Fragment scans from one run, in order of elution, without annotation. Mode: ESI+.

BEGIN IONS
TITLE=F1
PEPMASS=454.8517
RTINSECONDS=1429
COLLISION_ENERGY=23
399.0946 100
81.1409 91
134.2880 90
89.8559 89
423.6067 88
139.9576 86
127.2770 83
74.6827 82
79.2178 81
118.6746 81
END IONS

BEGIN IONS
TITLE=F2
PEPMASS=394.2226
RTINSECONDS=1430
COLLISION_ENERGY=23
286.7986 100
171.0607 97
348.0090 94
135.0895 90
78.9909 84
74.9212 83
91.0555 80
END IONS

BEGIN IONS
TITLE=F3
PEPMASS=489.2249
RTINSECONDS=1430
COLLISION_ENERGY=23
489.2249 100
218.0676 6
278.1548 6
244.9300 6
73.8758 6
327.6923 6
END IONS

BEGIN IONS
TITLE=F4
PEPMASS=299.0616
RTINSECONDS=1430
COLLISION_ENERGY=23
299.0625 100
54.9544 80
59.0007 79
241.8629 70
END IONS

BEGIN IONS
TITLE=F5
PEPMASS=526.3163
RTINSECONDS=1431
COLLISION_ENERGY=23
451.9840 100
505.6875 96
198.1315 94
143.1812 90
72.8973 88
367.2846 83
186.8425 82
432.3719 82
68.9164 82
61.9973 81
END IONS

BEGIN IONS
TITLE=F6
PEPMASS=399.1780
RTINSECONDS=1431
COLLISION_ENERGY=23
399.1774 100
96.8307 2
108.8410 2
204.4348 2
375.5169 2
117.2202 2
66.6401 2
184.3380 2
81.9009 2
54.7909 2
END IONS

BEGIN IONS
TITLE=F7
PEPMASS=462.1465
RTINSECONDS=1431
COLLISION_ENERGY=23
202.0889 100
120.8502 57
317.7726 56
94.1067 56
408.9518 53
148.8385 51
355.4388 51
71.0817 50
200.0622 47
END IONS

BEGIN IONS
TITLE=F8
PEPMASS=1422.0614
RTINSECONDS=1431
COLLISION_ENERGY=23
202.0888 100
855.7409 74
171.9723 63
516.7957 60
1398.5024 60
226.1329 60
1055.1042 59
1094.3517 59
172.1653 58
299.1669 58
END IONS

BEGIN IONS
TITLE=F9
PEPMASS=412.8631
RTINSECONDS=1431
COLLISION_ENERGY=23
282.9043 100
209.9523 90
393.3463 90
92.0687 85
70.0868 84
70.0615 82
403.3882 81
135.9825 80
61.0230 78
103.9408 78
END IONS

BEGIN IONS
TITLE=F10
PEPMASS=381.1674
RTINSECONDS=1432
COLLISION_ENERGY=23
381.1672 100
280.9274 8
172.9118 7
127.9595 6
324.8923 6
END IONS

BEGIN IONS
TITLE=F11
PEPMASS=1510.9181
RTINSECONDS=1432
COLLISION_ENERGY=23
229.5907 100
1178.0370 99
740.5573 89
1464.9558 85
257.2314 82
726.7573 82
214.2725 80
794.2720 79
737.6132 77
260.2342 74
END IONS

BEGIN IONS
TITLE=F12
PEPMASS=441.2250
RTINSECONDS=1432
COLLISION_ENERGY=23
441.2243 100
252.1214 4
186.9403 3
END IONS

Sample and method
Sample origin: Homo sapiens
MS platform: Thermo Orbitrap Exploris 240
Study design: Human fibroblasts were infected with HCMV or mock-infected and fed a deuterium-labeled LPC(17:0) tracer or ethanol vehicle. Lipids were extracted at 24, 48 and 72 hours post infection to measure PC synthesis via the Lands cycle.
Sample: material: cultured fibroblast cells; treatment: mock infection; time: 72 hours post infection; strain: HFF-hTERT fibroblasts
Study: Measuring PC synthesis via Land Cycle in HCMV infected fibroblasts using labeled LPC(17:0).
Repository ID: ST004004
